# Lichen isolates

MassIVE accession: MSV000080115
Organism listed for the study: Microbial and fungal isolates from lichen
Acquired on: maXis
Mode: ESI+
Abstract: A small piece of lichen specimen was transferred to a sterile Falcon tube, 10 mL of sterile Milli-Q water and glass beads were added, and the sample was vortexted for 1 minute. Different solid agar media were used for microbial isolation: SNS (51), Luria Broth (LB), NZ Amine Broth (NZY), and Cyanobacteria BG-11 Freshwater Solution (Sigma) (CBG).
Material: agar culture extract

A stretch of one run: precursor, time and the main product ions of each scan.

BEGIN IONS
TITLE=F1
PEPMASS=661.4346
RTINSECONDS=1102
140.029 30
149.149 29
172.123 39
203.106 31
230.023 27
231.208 27
355.147 29
487.334 27
495.277 25
523.473 100
524.429 25
524.476 41
591.521 27
602.415 41
622.292 33
633.408 31
654.892 30
659.573 28
END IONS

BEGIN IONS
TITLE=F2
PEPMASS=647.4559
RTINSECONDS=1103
118.121 70
151.163 66
195.115 66
209.126 68
213.085 70
215.860 64
217.102 74
271.169 64
363.826 71
397.363 75
454.206 78
509.457 100
532.451 67
590.411 83
591.926 99
596.059 66
645.501 82
645.602 79
END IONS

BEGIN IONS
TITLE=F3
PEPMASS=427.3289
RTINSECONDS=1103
165.089 66
167.095 59
174.079 80
185.137 70
192.003 51
213.033 53
288.146 59
331.278 66
340.176 73
344.163 54
371.156 53
373.390 67
385.186 63
387.815 79
424.124 69
425.214 51
425.244 59
425.358 100
END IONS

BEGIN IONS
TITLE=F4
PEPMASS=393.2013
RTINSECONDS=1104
172.123 72
198.766 71
203.023 52
204.088 57
301.366 44
319.975 76
321.290 58
325.783 67
327.092 63
327.222 54
327.258 56
328.231 52
351.245 46
380.144 52
382.234 46
390.308 66
391.198 59
391.276 100
END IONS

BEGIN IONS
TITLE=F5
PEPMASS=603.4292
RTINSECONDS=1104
173.077 50
217.104 38
253.160 33
278.175 24
288.200 35
291.144 23
300.972 26
315.222 26
437.226 24
455.297 23
503.427 33
559.997 24
570.321 26
587.455 28
599.929 39
600.533 36
601.411 45
601.467 100
END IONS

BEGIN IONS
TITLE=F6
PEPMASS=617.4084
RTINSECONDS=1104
107.968 58
116.949 56
174.085 57
202.941 54
242.925 51
262.830 68
291.076 50
291.198 50
303.117 65
328.227 87
338.123 52
356.314 52
530.982 63
584.358 56
613.879 63
614.461 100
615.467 61
615.504 75
END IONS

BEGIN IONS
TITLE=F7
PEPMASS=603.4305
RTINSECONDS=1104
109.102 27
145.102 28
157.113 25
173.076 42
186.121 28
217.100 31
231.095 24
234.000 25
375.852 25
394.341 24
394.875 25
399.034 25
457.290 27
497.278 26
567.093 32
592.264 28
601.387 26
601.461 100
END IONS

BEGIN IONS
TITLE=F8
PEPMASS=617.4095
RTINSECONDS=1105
99.057 49
173.077 58
235.125 55
237.174 54
263.245 98
278.221 51
312.264 54
319.146 51
322.189 52
345.249 57
368.338 50
391.295 51
433.285 56
533.465 57
557.389 52
613.863 50
614.554 60
615.455 100
END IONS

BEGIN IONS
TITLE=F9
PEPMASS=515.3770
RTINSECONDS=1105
125.916 50
154.047 53
223.069 53
225.037 78
235.121 50
249.122 64
259.103 49
269.179 48
281.052 81
299.066 83
309.152 48
329.226 48
333.891 57
344.344 50
415.031 70
418.970 47
461.240 52
513.411 100
END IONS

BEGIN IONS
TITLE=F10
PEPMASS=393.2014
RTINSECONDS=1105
129.984 85
175.951 62
187.038 49
214.922 65
242.854 53
265.959 49
303.148 56
309.208 48
320.117 52
327.218 51
328.811 71
337.133 56
347.257 57
355.221 51
356.294 65
390.312 57
390.406 51
391.240 100
END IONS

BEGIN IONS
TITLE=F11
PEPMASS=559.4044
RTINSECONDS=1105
109.100 6
135.108 6
201.150 6
227.127 6
256.744 9
301.207 6
455.256 7
455.343 6
494.361 7
517.256 10
526.354 6
542.410 7
556.337 6
556.439 6
557.095 25
557.433 18
557.831 7
559.411 100
END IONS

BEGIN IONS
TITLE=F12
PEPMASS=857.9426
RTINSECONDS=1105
127.114 12
314.988 11
332.721 10
371.212 10
387.689 10
408.244 12
425.863 10
441.297 100
442.290 40
443.306 16
502.065 11
729.372 12
772.915 11
773.120 10
808.941 10
854.540 12
854.741 18
855.548 13
END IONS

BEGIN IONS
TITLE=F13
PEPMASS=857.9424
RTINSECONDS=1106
197.975 6
198.230 6
371.162 8
390.909 7
411.229 7
439.326 7
440.962 8
441.293 100
442.292 25
468.742 7
572.375 7
582.305 7
808.214 7
808.929 7
809.432 7
809.909 7
847.447 12
854.561 9
END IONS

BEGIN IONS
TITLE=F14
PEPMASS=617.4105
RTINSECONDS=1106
129.986 5
173.078 6
226.950 6
242.156 5
263.244 7
271.083 7
337.362 6
377.238 6
381.191 5
382.288 7
441.317 6
493.560 6
533.198 6
548.520 5
615.466 6
615.497 9
615.556 7
617.419 100
END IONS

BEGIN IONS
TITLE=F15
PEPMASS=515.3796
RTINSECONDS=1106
129.993 10
147.064 14
147.082 9
149.040 8
150.047 19
173.074 8
218.102 9
237.109 8
257.095 10
281.052 12
291.221 10
291.877 9
299.050 20
344.977 9
447.380 11
513.402 27
513.439 14
515.387 100
END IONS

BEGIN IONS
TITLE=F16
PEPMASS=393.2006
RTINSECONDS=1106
149.027 9
195.123 7
243.114 5
243.223 8
260.069 9
327.230 11
330.882 8
340.384 7
350.215 7
359.747 7
365.882 8
390.233 8
390.260 5
391.202 4
391.283 9
391.319 5
393.206 100
END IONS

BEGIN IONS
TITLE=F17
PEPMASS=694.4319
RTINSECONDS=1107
235.201 17
245.229 18
250.245 15
260.088 15
311.237 15
311.292 18
473.061 16
476.831 16
515.922 17
549.485 100
550.491 82
551.479 53
552.471 16
656.582 18
690.498 28
691.496 58
691.969 15
692.465 47
END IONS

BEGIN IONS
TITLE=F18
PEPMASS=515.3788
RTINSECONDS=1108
133.125 31
147.060 45
217.101 33
223.066 40
236.797 30
238.153 30
265.019 42
281.050 100
297.082 29
299.057 70
321.029 31
341.010 30
376.207 30
415.031 39
441.276 31
503.095 47
504.111 32
513.416 76
END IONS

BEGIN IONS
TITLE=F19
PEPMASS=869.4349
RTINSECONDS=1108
123.117 41
158.962 45
226.956 42
385.224 42
441.294 79
449.184 41
455.276 100
455.310 63
461.428 45
514.025 46
601.274 41
694.918 52
717.412 46
730.650 41
781.404 40
866.454 59
866.948 75
867.560 63
END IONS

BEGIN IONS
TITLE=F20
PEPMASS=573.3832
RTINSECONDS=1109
173.070 44
184.907 66
281.078 48
289.194 51
318.798 56
343.252 48
370.267 44
371.148 70
375.210 48
391.233 48
395.980 44
463.167 46
494.956 51
531.987 49
533.242 84
569.849 54
571.320 100
571.418 56
END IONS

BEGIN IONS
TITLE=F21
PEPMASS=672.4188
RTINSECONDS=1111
177.113 41
217.117 42
277.284 41
282.274 45
306.938 49
307.176 39
322.241 43
398.258 41
434.020 57
480.426 39
532.287 40
550.889 43
557.317 43
562.635 42
587.457 40
669.421 78
669.472 57
670.452 100
END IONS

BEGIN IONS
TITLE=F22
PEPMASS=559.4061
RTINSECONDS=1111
517.246 39
557.096 100
557.294 39
557.431 52
END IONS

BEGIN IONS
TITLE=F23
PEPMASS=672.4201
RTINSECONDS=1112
117.091 75
215.148 87
217.106 59
265.156 59
309.202 59
327.212 62
353.199 74
355.079 57
367.266 61
381.185 59
432.110 62
450.093 67
535.450 92
582.243 76
659.653 59
668.586 59
669.601 100
670.679 59
END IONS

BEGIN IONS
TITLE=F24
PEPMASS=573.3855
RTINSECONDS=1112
149.030 90
214.048 81
214.150 88
275.156 81
374.107 71
383.298 83
431.349 73
439.174 71
467.499 71
485.323 71
503.100 75
517.414 73
532.263 71
533.780 81
569.860 81
570.847 93
571.424 97
571.463 100
END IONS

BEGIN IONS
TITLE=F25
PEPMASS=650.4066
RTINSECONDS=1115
110.102 6
217.102 9
271.235 6
337.118 7
339.286 15
340.288 6
386.241 6
403.257 7
463.449 6
476.436 6
509.455 9
567.283 6
580.851 7
646.632 6
647.431 22
648.079 6
648.456 13
650.416 100
END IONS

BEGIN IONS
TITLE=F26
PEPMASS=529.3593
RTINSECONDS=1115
163.001 56
173.078 59
181.953 85
217.099 95
226.957 100
278.986 58
283.278 67
286.338 53
346.097 64
385.245 60
405.386 86
413.218 55
416.307 60
449.459 62
473.088 60
485.218 73
514.441 70
527.407 75
END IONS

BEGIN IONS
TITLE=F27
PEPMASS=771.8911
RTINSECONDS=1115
118.121 22
175.137 37
215.136 25
339.287 92
341.308 25
343.986 24
351.017 24
383.304 34
409.190 28
455.280 100
456.265 51
457.293 23
586.800 28
685.445 22
708.444 29
721.873 50
722.383 41
769.771 23
END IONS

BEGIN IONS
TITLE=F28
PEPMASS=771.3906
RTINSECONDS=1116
337.103 24
339.283 100
383.317 26
407.203 19
411.278 19
455.276 75
456.272 33
471.354 21
540.347 19
628.430 23
630.495 20
721.876 36
722.874 18
723.372 20
761.418 19
764.077 20
768.402 19
769.692 19
END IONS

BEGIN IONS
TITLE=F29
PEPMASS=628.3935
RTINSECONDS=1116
160.997 5
173.080 6
221.165 5
289.739 5
311.296 6
315.241 6
339.287 15
369.267 6
479.556 7
491.084 6
561.462 6
579.743 5
618.929 6
624.614 9
625.643 8
625.930 6
626.422 11
628.402 100
END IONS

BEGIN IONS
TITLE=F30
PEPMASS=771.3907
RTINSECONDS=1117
94.115 17
135.117 15
339.286 100
340.280 22
345.224 17
355.278 15
381.323 19
383.317 42
385.249 22
393.259 17
420.950 16
455.276 54
456.273 21
721.864 29
722.369 31
722.879 25
762.383 17
767.556 27
END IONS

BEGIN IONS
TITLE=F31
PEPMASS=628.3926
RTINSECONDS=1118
273.172 25
315.228 22
316.220 45
331.224 25
337.141 24
339.281 44
341.365 28
342.703 23
354.288 22
397.248 22
511.403 22
572.505 25
610.358 29
624.627 100
625.634 64
625.925 39
626.413 22
626.433 45
END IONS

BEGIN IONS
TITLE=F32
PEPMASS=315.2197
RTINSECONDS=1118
91.928 7
107.071 8
120.963 6
124.116 8
177.935 6
197.103 6
264.200 6
272.266 10
273.261 5
290.277 8
299.245 5
312.284 10
313.176 6
313.243 6
315.223 100
END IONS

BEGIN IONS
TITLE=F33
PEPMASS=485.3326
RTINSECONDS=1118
122.102 7
145.100 8
173.072 6
182.923 6
217.105 7
279.239 6
370.657 6
374.291 7
441.299 33
442.302 17
443.303 8
445.314 7
450.152 7
465.362 9
482.254 6
482.387 8
483.339 9
485.339 100
END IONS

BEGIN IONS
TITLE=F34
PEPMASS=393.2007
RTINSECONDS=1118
99.061 63
120.047 56
122.948 75
130.923 100
143.105 63
172.108 62
177.908 75
238.015 75
277.058 68
286.345 68
288.984 75
295.117 65
302.172 78
348.717 81
351.196 66
373.341 62
391.267 62
391.332 62
END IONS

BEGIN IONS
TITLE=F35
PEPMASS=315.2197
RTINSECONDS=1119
100.888 45
123.118 56
169.115 42
175.211 60
180.942 47
183.053 48
183.171 42
214.089 44
215.758 44
255.146 49
255.833 52
271.273 98
273.274 100
282.056 52
290.277 49
313.169 60
313.246 44
313.317 56
END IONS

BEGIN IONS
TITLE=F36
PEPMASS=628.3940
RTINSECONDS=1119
166.095 30
315.224 84
316.224 41
337.134 35
340.354 41
359.210 33
483.304 30
503.074 29
568.033 33
607.122 28
611.411 29
624.613 35
625.394 31
625.517 29
625.621 100
625.937 46
626.362 34
626.429 55
END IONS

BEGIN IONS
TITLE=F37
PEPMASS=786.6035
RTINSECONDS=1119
315.224 15
347.249 15
351.153 19
362.199 15
417.293 24
418.324 16
429.012 16
457.262 22
583.790 15
603.545 19
699.555 100
700.550 43
701.555 34
712.578 17
713.767 15
727.545 16
782.710 21
783.725 18
END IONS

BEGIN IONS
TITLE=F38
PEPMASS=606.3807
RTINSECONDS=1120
147.062 28
195.099 23
315.223 79
316.226 42
337.138 36
344.278 29
429.334 23
483.291 28
581.883 23
595.404 41
596.405 24
603.416 85
603.492 100
603.670 23
603.918 50
604.407 93
604.475 44
604.506 40
END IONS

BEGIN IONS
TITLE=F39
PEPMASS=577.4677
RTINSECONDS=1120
140.069 11
164.034 10
172.882 9
187.101 10
231.150 11
300.289 11
445.296 10
459.422 9
502.468 10
507.343 10
534.267 12
567.431 11
575.247 9
575.331 10
575.426 24
575.447 12
575.461 19
577.475 100
END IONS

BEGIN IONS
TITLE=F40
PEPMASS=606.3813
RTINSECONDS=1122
153.157 28
173.077 28
174.030 27
175.092 31
184.140 31
225.042 28
273.044 27
314.276 27
315.229 100
418.760 27
471.406 34
515.200 28
575.309 28
595.430 30
603.416 97
603.496 45
603.911 51
604.415 59
END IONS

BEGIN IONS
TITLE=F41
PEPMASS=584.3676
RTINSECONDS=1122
193.111 9
209.930 8
217.105 10
243.143 11
244.937 8
250.179 9
255.175 8
315.225 100
315.975 8
316.235 20
345.250 8
347.039 11
362.813 8
386.222 8
565.427 8
581.395 9
581.903 11
582.417 11
END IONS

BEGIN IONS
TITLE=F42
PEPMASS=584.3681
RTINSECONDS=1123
107.970 13
188.102 16
207.116 12
265.162 18
298.165 14
307.223 15
315.224 100
316.229 29
323.188 14
341.201 13
365.160 13
431.799 16
463.411 13
504.289 16
544.789 15
574.913 14
581.391 26
582.401 27
END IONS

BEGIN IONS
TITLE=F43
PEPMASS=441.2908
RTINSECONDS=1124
123.080 28
137.054 32
184.083 33
190.124 33
191.075 31
203.089 29
219.142 28
315.152 27
361.370 27
379.035 28
380.342 27
385.171 27
387.828 29
400.990 30
416.295 31
438.242 27
438.385 45
439.419 100
END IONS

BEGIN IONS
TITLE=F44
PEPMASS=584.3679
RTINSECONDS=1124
166.969 38
173.078 39
217.111 44
253.157 39
315.227 100
324.815 40
370.914 48
410.045 44
435.368 39
463.150 38
538.661 38
541.473 55
542.353 45
580.832 38
581.902 83
581.994 38
582.325 40
582.403 96
END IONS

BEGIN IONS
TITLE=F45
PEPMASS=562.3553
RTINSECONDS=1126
121.106 20
158.973 23
199.123 21
253.135 28
323.221 22
344.216 22
344.331 20
375.340 26
393.225 25
419.747 25
420.020 22
450.778 21
455.307 23
456.339 22
504.344 21
559.390 100
559.888 24
560.380 38
END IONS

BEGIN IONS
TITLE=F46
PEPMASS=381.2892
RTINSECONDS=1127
185.214 100
193.042 93
200.113 70
232.982 58
283.262 58
299.304 100
319.118 82
325.281 67
327.673 73
338.329 67
348.086 58
366.203 88
370.804 72
379.201 52
END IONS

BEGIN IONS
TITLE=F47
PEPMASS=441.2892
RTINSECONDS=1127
93.914 77
116.081 67
152.142 84
161.144 67
196.118 100
234.171 74
236.994 86
286.217 70
305.381 93
316.174 77
332.755 77
371.152 67
382.889 79
385.308 88
400.230 67
421.339 77
438.409 81
439.294 88
END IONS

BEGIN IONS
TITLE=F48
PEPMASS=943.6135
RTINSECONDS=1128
226.957 29
261.140 32
301.197 38
335.177 29
357.127 33
481.383 37
499.230 35
519.379 29
540.358 32
645.337 32
659.393 30
674.379 30
702.406 44
852.579 36
916.272 33
939.626 100
940.626 43
941.630 62
END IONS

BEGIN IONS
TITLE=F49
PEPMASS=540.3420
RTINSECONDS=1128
91.904 82
133.087 85
177.110 92
181.119 90
206.204 77
217.091 93
269.246 100
313.183 82
322.734 90
357.055 84
364.286 92
418.736 88
428.761 77
455.316 82
481.914 84
499.221 77
531.153 80
538.395 92
END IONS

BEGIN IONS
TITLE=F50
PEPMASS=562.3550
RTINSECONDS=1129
133.085 17
174.098 19
244.144 18
254.143 19
281.178 18
327.345 18
393.449 18
411.800 26
501.385 18
502.089 19
502.450 19
507.182 17
526.516 28
551.884 25
554.280 21
559.379 100
559.427 31
560.386 47
END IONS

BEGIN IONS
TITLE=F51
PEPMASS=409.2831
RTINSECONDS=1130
133.975 79
135.125 80
144.086 67
163.156 59
196.057 57
222.164 67
224.091 62
235.126 59
283.128 74
285.793 62
297.255 62
311.148 80
347.188 66
349.264 59
360.169 100
388.256 66
406.687 62
407.315 67
END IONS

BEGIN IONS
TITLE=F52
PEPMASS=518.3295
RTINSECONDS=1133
66.919 57
129.990 55
149.047 45
182.112 47
199.087 39
204.960 40
293.169 44
380.153 40
383.989 44
396.048 59
417.377 41
418.365 45
427.144 40
460.281 45
477.310 59
484.281 56
515.350 100
515.401 53
END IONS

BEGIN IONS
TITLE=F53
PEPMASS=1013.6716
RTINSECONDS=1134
167.102 48
235.219 46
315.137 55
348.189 50
353.221 51
441.308 49
450.979 56
455.309 77
465.315 48
567.861 48
577.483 53
585.508 49
619.330 48
638.331 50
698.276 48
943.614 64
943.662 100
944.642 47
END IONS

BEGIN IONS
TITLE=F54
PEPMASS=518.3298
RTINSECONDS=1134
123.091 47
199.125 48
236.996 43
349.185 45
351.179 54
359.322 46
365.182 45
390.222 47
396.225 67
413.197 49
500.274 56
503.092 47
507.355 52
507.857 48
515.241 46
515.348 92
515.399 66
516.387 100
END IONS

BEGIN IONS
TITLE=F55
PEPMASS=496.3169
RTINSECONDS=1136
121.096 36
162.085 34
188.106 49
254.145 53
307.335 35
395.239 35
455.315 83
456.313 100
459.442 36
463.384 39
477.413 34
480.511 34
485.334 78
487.293 39
493.172 44
493.225 48
494.366 40
494.520 53
END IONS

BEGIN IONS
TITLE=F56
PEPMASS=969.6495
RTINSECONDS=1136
134.168 67
147.078 60
167.143 60
173.077 58
277.933 61
340.980 60
343.842 66
406.986 79
455.306 61
457.273 60
477.814 78
501.414 60
517.004 66
563.875 64
565.218 63
761.641 76
887.542 99
965.572 100
END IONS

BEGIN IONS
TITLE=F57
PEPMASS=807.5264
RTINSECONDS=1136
51.984 10
148.098 8
156.986 9
235.910 8
301.144 9
326.268 9
349.192 10
377.207 9
391.957 9
415.215 9
469.299 8
471.362 12
616.465 11
739.989 8
785.048 9
786.778 10
804.510 12
807.538 100
END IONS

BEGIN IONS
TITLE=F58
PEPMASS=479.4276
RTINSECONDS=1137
125.112 24
220.867 28
225.837 22
276.916 25
302.723 22
365.294 34
369.253 22
371.156 30
375.220 26
405.363 22
421.358 81
423.378 47
441.299 50
461.426 100
462.416 33
476.350 28
477.406 22
477.450 22
END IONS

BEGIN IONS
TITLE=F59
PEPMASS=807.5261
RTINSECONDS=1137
146.119 83
191.125 69
197.078 86
208.891 72
219.163 70
313.201 72
416.958 83
440.258 100
441.284 70
470.197 67
589.538 77
603.535 80
619.520 84
670.278 67
705.491 91
719.597 70
727.569 73
763.407 84
END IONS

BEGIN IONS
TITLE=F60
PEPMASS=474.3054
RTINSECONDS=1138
130.994 34
133.087 35
221.154 31
242.892 29
325.156 30
327.115 25
353.319 30
361.859 29
374.126 35
405.134 31
407.313 28
409.276 46
429.297 31
455.319 27
463.326 33
463.827 37
471.333 100
472.330 52
END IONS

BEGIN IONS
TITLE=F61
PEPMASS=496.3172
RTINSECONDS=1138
217.108 18
232.135 20
243.938 22
305.141 19
355.999 17
366.954 19
392.779 18
417.405 21
429.731 19
441.307 18
455.141 18
455.315 100
455.468 19
465.470 18
485.315 21
494.340 30
494.517 24
494.558 20
END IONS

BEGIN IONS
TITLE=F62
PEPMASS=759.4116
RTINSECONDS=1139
62.004 62
159.116 64
159.146 55
167.104 86
185.114 79
264.185 57
327.190 67
369.227 87
481.381 59
482.312 61
500.393 100
554.353 62
591.506 70
600.508 55
673.533 54
674.547 99
737.437 66
755.459 85
END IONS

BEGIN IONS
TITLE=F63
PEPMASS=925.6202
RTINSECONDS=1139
162.077 18
189.160 17
191.180 18
196.021 18
217.105 23
225.129 20
261.126 30
285.070 18
298.093 22
421.236 18
491.336 17
615.479 20
742.446 18
787.634 17
908.466 18
922.006 100
923.013 64
923.851 20
END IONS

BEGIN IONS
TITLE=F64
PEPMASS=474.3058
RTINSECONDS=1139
194.999 44
225.261 42
249.013 39
265.954 45
268.926 45
301.132 44
319.314 39
352.186 53
396.186 45
401.768 51
414.259 57
457.424 41
463.326 52
463.819 53
471.325 100
471.362 95
472.064 41
472.323 93
END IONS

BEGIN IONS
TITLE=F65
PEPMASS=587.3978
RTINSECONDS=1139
163.115 43
173.079 100
184.884 50
203.147 44
209.127 38
303.933 38
331.844 53
374.219 45
397.106 38
404.246 38
414.989 38
449.165 46
519.416 53
527.375 44
569.330 39
584.858 53
585.391 42
585.440 60
END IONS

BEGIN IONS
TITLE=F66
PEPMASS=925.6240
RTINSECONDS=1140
217.099 43
255.926 37
261.123 48
326.103 37
374.310 37
421.230 40
443.337 36
509.371 43
541.273 65
566.264 37
591.500 42
603.361 44
687.833 44
855.590 40
863.801 37
922.011 95
923.015 69
923.505 100
END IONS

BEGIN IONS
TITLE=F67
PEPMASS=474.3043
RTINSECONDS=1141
95.086 39
149.022 38
183.077 29
202.023 30
224.773 35
239.950 27
253.163 28
322.136 36
351.189 31
351.715 33
352.230 36
375.316 38
407.219 37
417.278 34
435.060 33
463.327 37
471.330 94
472.330 100
END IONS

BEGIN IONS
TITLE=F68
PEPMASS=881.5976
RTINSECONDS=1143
157.049 20
217.101 34
218.103 23
241.971 20
304.970 20
346.235 19
348.249 20
349.241 19
441.301 25
455.313 100
455.357 21
461.429 20
533.370 20
689.442 22
696.542 20
713.506 20
846.361 22
879.621 27
END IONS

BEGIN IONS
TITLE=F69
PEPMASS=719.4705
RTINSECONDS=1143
161.020 42
187.074 35
217.102 34
280.264 36
340.973 39
351.215 39
455.327 34
495.261 53
575.506 100
576.506 90
600.285 40
604.369 38
633.155 39
634.932 34
663.463 41
716.520 80
717.448 61
717.534 47
END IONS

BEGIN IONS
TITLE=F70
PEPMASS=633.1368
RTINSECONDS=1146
155.114 15
173.073 18
217.096 16
223.065 27
327.975 15
357.079 16
371.087 14
372.105 21
448.114 28
522.390 17
566.345 15
602.535 15
624.259 19
630.474 18
631.102 24
631.440 100
631.541 20
631.603 18
END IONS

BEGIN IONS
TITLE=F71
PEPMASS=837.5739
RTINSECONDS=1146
151.156 36
161.050 27
173.076 82
245.155 27
295.192 28
363.048 27
366.850 25
399.186 31
419.248 28
441.289 100
449.295 33
501.241 32
549.043 32
549.263 29
613.480 26
725.529 27
756.717 27
835.529 46
END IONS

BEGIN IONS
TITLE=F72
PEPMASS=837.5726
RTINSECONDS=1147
147.129 39
158.963 38
173.074 100
176.092 36
342.231 40
345.890 37
361.181 38
371.106 37
435.293 43
441.290 38
469.299 54
496.830 46
545.277 37
594.341 44
772.999 38
777.708 37
833.643 52
834.616 46
END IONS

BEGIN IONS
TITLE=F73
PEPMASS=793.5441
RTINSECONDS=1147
204.068 47
210.996 64
217.096 51
217.120 47
248.077 49
266.922 48
267.175 51
321.323 47
379.273 50
455.297 47
574.908 51
606.367 60
636.035 56
789.522 53
790.345 53
790.988 51
791.435 73
791.714 100
END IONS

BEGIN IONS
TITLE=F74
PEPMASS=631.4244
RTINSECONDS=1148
117.089 68
145.122 61
173.075 65
175.087 73
181.947 70
186.891 70
215.141 83
261.229 65
264.165 87
297.776 65
371.075 66
385.030 68
388.282 89
419.366 68
479.343 63
522.654 62
575.867 68
628.388 100
END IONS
